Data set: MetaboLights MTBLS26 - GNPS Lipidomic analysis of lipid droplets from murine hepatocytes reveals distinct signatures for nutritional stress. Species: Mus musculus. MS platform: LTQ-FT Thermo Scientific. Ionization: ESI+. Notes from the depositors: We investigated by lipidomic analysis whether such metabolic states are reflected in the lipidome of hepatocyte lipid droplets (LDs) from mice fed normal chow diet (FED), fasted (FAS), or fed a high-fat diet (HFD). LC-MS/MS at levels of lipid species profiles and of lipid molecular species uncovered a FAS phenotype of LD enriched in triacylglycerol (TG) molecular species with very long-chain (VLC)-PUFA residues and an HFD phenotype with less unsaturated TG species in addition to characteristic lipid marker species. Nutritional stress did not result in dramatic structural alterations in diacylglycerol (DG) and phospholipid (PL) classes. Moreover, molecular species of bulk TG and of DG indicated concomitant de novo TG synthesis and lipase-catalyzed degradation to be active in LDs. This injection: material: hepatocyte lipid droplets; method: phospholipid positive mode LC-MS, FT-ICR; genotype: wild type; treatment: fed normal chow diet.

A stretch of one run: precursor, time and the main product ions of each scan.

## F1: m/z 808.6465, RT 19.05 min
201.127 [5] 293.195 [9] 311.182 [11] 463.302 [100] 487.318 [10]
511.290 [12] 647.416 [20] 773.471 [5] 791.499 [32]

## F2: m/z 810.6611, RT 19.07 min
201.104 [8] 293.196 [9] 294.189 [6] 311.168 [13] 312.160 [11]
463.337 [86] 464.330 [100] 465.320 [7] 487.315 [8] 488.330 [12]
511.282 [7] 512.311 [16] 574.451 [5] 647.508 [6] 648.445 [29]
774.500 [6] 792.473 [56]

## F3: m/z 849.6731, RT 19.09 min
295.359 [5] 313.071 [6] 531.408 [4] 549.511 [51] 550.261 [6]
551.105 [18] 551.710 [7] 552.450 [6] 575.473 [100] 576.435 [24]
577.456 [52] 578.667 [6] 603.611 [16] 604.331 [6] 797.621 [7]
804.452 [4] 805.654 [4] 831.606 [20] 832.455 [8]

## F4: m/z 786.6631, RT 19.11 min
184.175 [6] 269.219 [4] 270.111 [6] 287.271 [10] 312.248 [8]
313.231 [8] 437.327 [6] 438.246 [23] 439.263 [34] 440.383 [19]
462.320 [4] 463.283 [38] 464.308 [54] 465.374 [14] 487.415 [9]
488.332 [6] 489.418 [4] 512.441 [5] 513.414 [7] 514.310 [7]
623.467 [19] 624.431 [43] 625.531 [11] 750.632 [9] 768.502 [100]
769.647 [24]

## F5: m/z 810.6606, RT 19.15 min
201.122 [7] 293.212 [8] 294.180 [6] 311.195 [13] 312.181 [9]
463.334 [77] 464.322 [100] 465.348 [6] 487.331 [9] 488.354 [11]
511.327 [7] 512.312 [12] 574.453 [4] 647.499 [6] 648.442 [28]
774.457 [5] 792.492 [54]

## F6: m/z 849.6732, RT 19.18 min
313.296 [5] 549.352 [40] 550.376 [5] 551.406 [15] 575.410 [100]
576.469 [10] 577.493 [36] 578.617 [8] 603.582 [5] 781.544 [8]
831.491 [15]

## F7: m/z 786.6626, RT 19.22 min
269.131 [5] 287.153 [10] 438.313 [8] 439.332 [10] 440.383 [9]
463.291 [40] 464.298 [62] 465.418 [13] 487.331 [8] 488.306 [12]
514.360 [5] 550.499 [4] 623.467 [10] 624.464 [40] 625.553 [11]
750.541 [10] 751.634 [6] 768.503 [100] 769.494 [27]

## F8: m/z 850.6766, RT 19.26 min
337.316 [8] 521.766 [6] 523.499 [5] 551.181 [8] 569.412 [8]
575.306 [14] 577.541 [100] 578.591 [6] 815.040 [5] 832.719 [10]
833.561 [12]

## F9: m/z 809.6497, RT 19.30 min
201.109 [6] 293.180 [8] 311.165 [12] 463.285 [100] 464.303 [11]
465.333 [4] 487.296 [15] 511.287 [10] 647.377 [19] 791.521 [31]
792.584 [6]

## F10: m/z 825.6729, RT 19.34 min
396.232 [5] 475.188 [5] 523.316 [6] 525.548 [12] 527.509 [4]
542.369 [19] 544.385 [16] 550.714 [8] 551.487 [100] 552.521 [15]
576.197 [9] 586.226 [4] 597.511 [5] 623.551 [6] 688.775 [4]
698.639 [7] 731.594 [4] 756.712 [46] 757.586 [9] 759.313 [5]
762.418 [4] 765.569 [13] 766.402 [8] 791.316 [5] 806.682 [5]
807.682 [26] 808.436 [7]

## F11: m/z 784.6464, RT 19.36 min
201.186 [5] 269.269 [9] 287.187 [14] 437.271 [5] 439.301 [7]
463.298 [100] 465.394 [7] 487.261 [15] 623.439 [42] 749.528 [10]
767.478 [83]

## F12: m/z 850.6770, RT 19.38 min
309.144 [5] 381.138 [5] 531.693 [6] 551.577 [36] 566.316 [6]
568.310 [7] 572.127 [6] 575.408 [21] 576.460 [19] 577.504 [100]
578.557 [24] 587.452 [8] 591.688 [6] 604.314 [6] 713.732 [9]
714.365 [12] 749.236 [7] 765.589 [4] 781.401 [7] 782.643 [11]
787.504 [6] 789.681 [4] 790.861 [8] 802.038 [7] 832.309 [5]
833.572 [19]

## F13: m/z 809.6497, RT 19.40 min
201.090 [7] 293.200 [8] 311.195 [11] 463.278 [100] 464.315 [8]
465.369 [6] 487.286 [22] 511.275 [9] 647.395 [20] 791.491 [34]
792.415 [8]

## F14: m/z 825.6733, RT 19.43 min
295.217 [5] 311.124 [5] 359.414 [6] 452.415 [6] 481.676 [5]
523.496 [5] 537.489 [6] 541.360 [8] 543.522 [19] 545.593 [5]
549.673 [5] 550.464 [9] 551.350 [100] 552.333 [13] 553.770 [10]
565.416 [5] 566.498 [5] 569.466 [20] 578.047 [8] 596.598 [6]
597.354 [15] 630.531 [8] 643.779 [7] 688.755 [16] 756.661 [26]
766.729 [16] 790.680 [12] 807.518 [40]

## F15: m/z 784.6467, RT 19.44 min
201.124 [4] 269.205 [8] 287.191 [14] 337.237 [4] 439.280 [9]
463.318 [100] 465.315 [8] 487.304 [16] 623.404 [37] 749.488 [9]
767.508 [75]

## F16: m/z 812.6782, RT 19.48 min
295.202 [5] 296.353 [5] 311.308 [5] 313.250 [9] 369.223 [4]
463.344 [25] 464.310 [35] 465.420 [18] 466.451 [17] 489.439 [5]
490.432 [9] 512.386 [4] 513.429 [5] 514.292 [20] 555.430 [4]
649.548 [10] 650.507 [45] 651.510 [12] 776.562 [12] 793.922 [7]
794.550 [100] 795.560 [32]

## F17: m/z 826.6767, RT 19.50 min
216.273 [7] 253.273 [5] 367.676 [12] 422.727 [5] 465.364 [5]
501.902 [22] 515.318 [17] 597.182 [8] 597.818 [5] 623.583 [12]
632.860 [12] 683.635 [22] 689.858 [13] 741.131 [16] 758.635 [100]
766.808 [26] 767.640 [29] 768.909 [5] 780.727 [6] 781.626 [27]
783.364 [6] 808.671 [68] 809.223 [26]

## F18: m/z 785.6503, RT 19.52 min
201.102 [5] 269.199 [9] 287.190 [15] 439.313 [13] 463.292 [100]
464.336 [12] 465.319 [7] 487.288 [15] 623.418 [33] 624.440 [6]
749.532 [8] 767.500 [65] 768.513 [15]

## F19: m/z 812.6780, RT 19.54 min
201.151 [5] 293.156 [4] 295.322 [5] 311.269 [4] 313.333 [5]
314.270 [7] 370.368 [5] 463.312 [29] 464.313 [27] 465.273 [17]
466.331 [15] 490.442 [6] 512.347 [6] 513.402 [12] 514.423 [21]
515.424 [6] 649.432 [7] 650.492 [42] 651.497 [16] 776.559 [8]
777.607 [4] 794.464 [100] 795.518 [43]

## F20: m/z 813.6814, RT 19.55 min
351.274 [10] 463.350 [15] 464.364 [11] 465.416 [14] 485.340 [48]
487.398 [6] 509.308 [54] 514.173 [8] 515.492 [7] 531.454 [9]
533.288 [37] 647.537 [7] 650.639 [6] 651.543 [19] 669.437 [100]
777.589 [5] 795.518 [46] 796.602 [4]

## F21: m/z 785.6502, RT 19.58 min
201.100 [6] 269.186 [9] 287.185 [15] 311.208 [4] 439.333 [22]
463.309 [100] 464.308 [11] 465.313 [8] 487.263 [14] 623.445 [34]
624.435 [5] 749.560 [8] 767.510 [67] 768.545 [13]

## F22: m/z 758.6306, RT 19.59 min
201.123 [7] 267.270 [6] 269.185 [15] 285.176 [9] 287.188 [24]
311.180 [5] 437.273 [100] 439.306 [33] 463.280 [6] 485.268 [9]
487.288 [20] 597.377 [34] 723.415 [6] 741.428 [53]

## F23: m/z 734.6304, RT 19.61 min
437.307 [40] 463.309 [71] 465.394 [5] 573.391 [100] 699.494 [9]
717.444 [49]

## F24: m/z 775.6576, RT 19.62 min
351.216 [31] 425.190 [19] 427.446 [4] 447.280 [20] 453.771 [4]
519.425 [17] 533.259 [66] 575.717 [7] 579.433 [5] 580.446 [20]
599.292 [4] 609.391 [12] 631.437 [100] 638.675 [5] 645.445 [21]
692.579 [6] 706.563 [10] 716.626 [5] 757.623 [24]

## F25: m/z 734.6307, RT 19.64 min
437.299 [39] 461.251 [4] 463.282 [67] 465.285 [5] 573.410 [100]
699.515 [8] 717.479 [44]

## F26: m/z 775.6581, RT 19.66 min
350.143 [4] 351.160 [57] 371.049 [4] 425.303 [29] 447.280 [54]
451.453 [6] 493.596 [5] 509.415 [5] 518.366 [6] 519.347 [26]
533.288 [100] 536.413 [6] 579.633 [7] 580.590 [18] 581.543 [9]
609.423 [16] 613.536 [14] 631.488 [96] 639.002 [14] 645.494 [9]
706.777 [23] 719.499 [5] 729.677 [11] 756.690 [19] 757.498 [40]

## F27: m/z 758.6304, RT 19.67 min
201.140 [11] 267.153 [10] 269.156 [14] 285.188 [13] 287.193 [26]
311.220 [4] 313.240 [5] 437.284 [100] 439.307 [53] 485.391 [11]
487.243 [21] 597.383 [36] 723.477 [5] 741.441 [60]

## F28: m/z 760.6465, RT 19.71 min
461.266 [5] 463.300 [43] 465.298 [6] 599.405 [50] 725.494 [7]
743.522 [100]

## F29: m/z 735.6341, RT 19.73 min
437.310 [43] 438.269 [30] 439.270 [5] 461.286 [5] 463.292 [74]
464.308 [54] 465.315 [6] 466.347 [5] 573.438 [100] 574.446 [98]
699.594 [7] 700.492 [11] 717.476 [38] 718.482 [56]

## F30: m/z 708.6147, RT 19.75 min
263.188 [6] 409.302 [5] 411.271 [69] 435.283 [6] 437.303 [53]
463.322 [72] 465.294 [12] 547.401 [100] 575.390 [5] 691.361 [16]
